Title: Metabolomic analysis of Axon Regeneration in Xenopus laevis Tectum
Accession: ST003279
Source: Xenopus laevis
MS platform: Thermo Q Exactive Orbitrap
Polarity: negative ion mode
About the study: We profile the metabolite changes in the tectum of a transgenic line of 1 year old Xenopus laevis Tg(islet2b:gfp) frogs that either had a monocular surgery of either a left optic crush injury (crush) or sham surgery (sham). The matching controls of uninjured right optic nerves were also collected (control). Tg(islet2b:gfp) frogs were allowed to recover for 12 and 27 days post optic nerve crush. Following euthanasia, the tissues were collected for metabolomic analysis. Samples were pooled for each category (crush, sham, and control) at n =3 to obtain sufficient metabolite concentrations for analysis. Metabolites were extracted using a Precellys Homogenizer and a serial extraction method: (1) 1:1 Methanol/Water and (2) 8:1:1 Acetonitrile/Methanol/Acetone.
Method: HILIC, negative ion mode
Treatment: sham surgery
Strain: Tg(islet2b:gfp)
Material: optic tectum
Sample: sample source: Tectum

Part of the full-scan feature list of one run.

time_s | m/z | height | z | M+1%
27 | 441.6819 | 1.3e5 | 1 | 3
27 | 153.8679 | 1.2e5 | - | -
27 | 135.8939 | 1.1e5 | 1 | 6
27 | 136.8623 | 1.1e5 | - | -
27 | 439.6847 | 1.0e5 | 1 | 4
27 | 173.0845 | 9.3e4 | 1 | 11
27 | 117.9276 | 8.9e4 | - | -
27 | 259.8166 | 8.7e4 | - | -
27 | 318.0193 | 8.7e4 | 1 | 9
27 | 231.0711 | 8.4e4 | 1 | 10
27 | 142.9281 | 8.3e4 | - | -
27 | 171.8599 | 8.3e4 | - | -
27 | 155.8650 | 8.3e4 | - | -
27 | 345.1840 | 8.2e4 | - | -
27 | 148.0066 | 8.0e4 | - | -
27 | 118.9232 | 7.6e4 | - | -
27 | 105.9593 | 7.6e4 | - | -
27 | 180.9726 | 7.4e4 | - | -
27 | 209.8336 | 7.0e4 | - | -
27 | 191.0000 | 6.9e4 | - | -
27 | 164.8355 | 6.9e4 | - | -
27 | 128.9587 | 6.8e4 | - | -
27 | 256.0499 | 6.6e4 | - | -
27 | 138.0047 | 5.9e4 | - | -
27 | 171.8314 | 5.8e4 | - | -
27 | 181.8888 | 5.7e4 | - | -
27 | 135.9701 | 5.6e4 | - | -
27 | 173.9256 | 5.3e4 | - | -
27 | 132.8993 | 5.1e4 | - | -
27 | 248.9608 | 4.9e4 | - | -
27 | 203.7987 | 4.9e4 | - | -
27 | 437.6879 | 4.8e4 | - | -
27 | 328.1284 | 4.8e4 | 1 | 19
27 | 187.9413 | 4.7e4 | - | -
27 | 222.0803 | 4.3e4 | - | -
27 | 250.1118 | 4.2e4 | 1 | 17
27 | 114.9330 | 4.1e4 | - | -
27 | 197.8027 | 4.0e4 | - | -
27 | 231.9317 | 3.9e4 | - | -
27 | 236.0960 | 3.8e4 | - | -
27 | 171.8301 | 3.6e4 | - | -
27 | 129.9749 | 3.5e4 | - | -
27 | 190.9281 | 3.4e4 | - | -
27 | 220.8142 | 3.2e4 | - | -
27 | 218.8171 | 3.2e4 | - | -
27 | 300.0971 | 3.1e4 | - | -
27 | 156.0560 | 3.1e4 | 1 | 7
27 | 469.7132 | 3.0e4 | - | -
27 | 445.6761 | 2.9e4 | - | -
27 | 100.9248 | 2.8e4 | - | -
27 | 173.8285 | 2.7e4 | - | -
27 | 314.1127 | 2.7e4 | - | -
27 | 169.8346 | 2.6e4 | - | -
27 | 180.8992 | 2.6e4 | - | -
27 | 102.9557 | 2.5e4 | - | -
27 | 113.9252 | 2.5e4 | - | -
27 | 163.8967 | 2.5e4 | - | -
27 | 467.7163 | 2.4e4 | - | -
27 | 258.0469 | 2.3e4 | - | -
27 | 297.7334 | 2.3e4 | - | -
27 | 246.1249 | 2.2e4 | - | -
27 | 245.9475 | 2.2e4 | - | -
27 | 163.9212 | 2.1e4 | - | -
27 | 155.8735 | 2.1e4 | - | -
27 | 471.7102 | 2.1e4 | - | -
27 | 170.8703 | 2.0e4 | - | -
27 | 172.8420 | 2.0e4 | - | -
27 | 241.7580 | 2.0e4 | - | -
27 | 180.8920 | 2.0e4 | - | -
27 | 148.8942 | 1.9e4 | - | -
27 | 174.8391 | 1.9e4 | - | -
27 | 118.9259 | 1.9e4 | - | -
27 | 170.8630 | 1.9e4 | - | -
27 | 196.9467 | 1.8e4 | - | -
27 | 177.8443 | 1.8e4 | - | -
27 | 161.8492 | 1.8e4 | - | -
27 | 202.8023 | 1.7e4 | - | -
27 | 316.9483 | 1.7e4 | - | -
27 | 199.7998 | 1.7e4 | - | -
27 | 161.8415 | 1.7e4 | - | -
27 | 172.8673 | 1.6e4 | - | -
27 | 146.9652 | 1.6e4 | - | -
27 | 187.8606 | 1.6e4 | - | -
27 | 101.9403 | 1.6e4 | - | -
27 | 121.0033 | 1.6e4 | - | -
27 | 209.0615 | 1.5e4 | - | -
27 | 265.8514 | 1.5e4 | - | -
27 | 203.8442 | 1.5e4 | - | -
27 | 182.9880 | 1.5e4 | - | -
27 | 117.9354 | 1.5e4 | - | -
27 | 221.9029 | 1.5e4 | - | -
27 | 157.8622 | 1.4e4 | - | -
27 | 163.8463 | 1.4e4 | - | -
27 | 224.0773 | 1.4e4 | - | -
27 | 170.9436 | 1.4e4 | - | -
27 | 264.9349 | 1.4e4 | - | -
27 | 363.0171 | 1.4e4 | - | -
27 | 158.8459 | 1.4e4 | - | -
27 | 172.8600 | 1.3e4 | - | -
27 | 253.8271 | 1.3e4 | - | -
27 | 423.2079 | 1.3e4 | - | -
27 | 249.0996 | 1.3e4 | - | -
27 | 334.0144 | 1.3e4 | - | -
27 | 247.8799 | 1.3e4 | - | -
27 | 138.8593 | 1.2e4 | - | -
27 | 131.0353 | 1.2e4 | - | -
27 | 154.8680 | 1.2e4 | - | -
27 | 263.1154 | 1.2e4 | - | -
27 | 299.7306 | 1.2e4 | - | -
27 | 222.8113 | 1.1e4 | - | -
27 | 142.8958 | 1.1e4 | - | -
27 | 277.1310 | 1.1e4 | - | -
27 | 97.9302 | 1.1e4 | - | -
27 | 104.9528 | 1.0e4 | - | -
27 | 177.8973 | 1.0e4 | - | -
27 | 279.0562 | 1.0e4 | - | -
27 | 165.8937 | 9.8e3 | - | -
27 | 211.8307 | 9.4e3 | - | -
27 | 130.9280 | 8.9e3 | - | -
27 | 150.8912 | 8.8e3 | - | -
27 | 308.9940 | 8.8e3 | - | -
27 | 182.8890 | 8.7e3 | - | -
27 | 473.7070 | 8.6e3 | - | -
27 | 135.0750 | 8.5e3 | - | -
27 | 120.8957 | 8.3e3 | - | -
27 | 191.9248 | 7.8e3 | - | -
27 | 267.9533 | 7.7e3 | - | -
27 | 408.1797 | 7.1e3 | - | -
27 | 146.9380 | 7.1e3 | - | -
27 | 124.9540 | 7.0e3 | - | -
27 | 261.1442 | 6.9e3 | - | -
27 | 119.9233 | 6.9e3 | - | -
27 | 447.6731 | 6.8e3 | - | -
27 | 138.8891 | 6.6e3 | - | -
27 | 166.8324 | 6.4e3 | - | -
27 | 89.0232 | 6.1e3 | - | -
27 | 229.9524 | 6.1e3 | - | -
27 | 409.1919 | 5.8e3 | - | -
27 | 158.9383 | 5.6e3 | - | -
27 | 233.1125 | 5.6e3 | - | -
27 | 174.9257 | 5.5e3 | - | -
27 | 332.1235 | 5.5e3 | - | -
27 | 75.0075 | 5.2e3 | - | -
27 | 254.0124 | 5.1e3 | - | -
30 | 789.4614 | 5.9e3 | - | -
31 | 132.8669 | 1.6e5 | - | -
31 | 205.8393 | 1.5e5 | - | -
31 | 207.8364 | 1.5e5 | - | -
31 | 153.8678 | 6.1e4 | - | -
31 | 196.8109 | 4.9e4 | - | -
31 | 155.8648 | 3.5e4 | - | -
31 | 135.9700 | 2.7e4 | - | -
31 | 136.8610 | 1.9e4 | - | -
33 | 82.9707 | 1.2e5 | - | -
33 | 178.9766 | 1.2e5 | - | -
33 | 138.0046 | 4.4e4 | - | -
33 | 107.9927 | 3.2e4 | - | -
34 | 179.8917 | 1.2e5 | - | -
34 | 255.8223 | 1.1e5 | - | -
34 | 257.8194 | 1.0e5 | - | -
34 | 391.1893 | 1.0e5 | 1 | 27
34 | 68.9944 | 5.3e4 | - | -
34 | 176.9126 | 5.1e4 | - | -
34 | 190.9208 | 4.5e4 | - | -
34 | 231.0709 | 4.4e4 | - | -
34 | 137.0082 | 3.4e4 | - | -
34 | 172.0831 | 3.3e4 | - | -
34 | 259.8165 | 3.1e4 | - | -
34 | 132.8992 | 3.0e4 | - | -
34 | 248.9605 | 2.9e4 | - | -
34 | 232.1090 | 2.8e4 | - | -
34 | 100.9248 | 2.4e4 | - | -
34 | 118.8986 | 2.1e4 | - | -
34 | 387.0783 | 1.8e4 | - | -
34 | 363.0169 | 1.6e4 | - | -
34 | 309.9875 | 1.6e4 | - | -
34 | 346.1870 | 1.6e4 | - | -
34 | 163.9211 | 1.5e4 | - | -
34 | 316.9480 | 1.5e4 | - | -
34 | 191.9190 | 1.2e4 | - | -
34 | 131.0353 | 1.1e4 | - | -
34 | 238.0930 | 1.1e4 | - | -
34 | 174.0877 | 1.0e4 | - | -
34 | 249.0994 | 1.0e4 | - | -
34 | 87.7180 | 8.1e3 | - | -
34 | 87.7148 | 7.8e3 | - | -
34 | 419.2207 | 7.4e3 | - | -
34 | 384.1610 | 7.1e3 | - | -
34 | 518.0747 | 6.8e3 | - | -
34 | 468.0779 | 6.7e3 | - | -
34 | 201.9571 | 6.5e3 | - | -
34 | 257.0530 | 6.2e3 | - | -
34 | 428.1218 | 5.3e3 | - | -
36 | 112.9823 | 1.8e4 | - | -
36 | 228.9055 | 7.6e3 | - | -
38 | 136.8908 | 2.6e5 | - | -
38 | 257.8195 | 2.3e5 | - | -
38 | 145.9228 | 2.2e5 | - | -
38 | 132.9225 | 2.1e5 | - | -
38 | 162.8383 | 2.0e5 | - | -
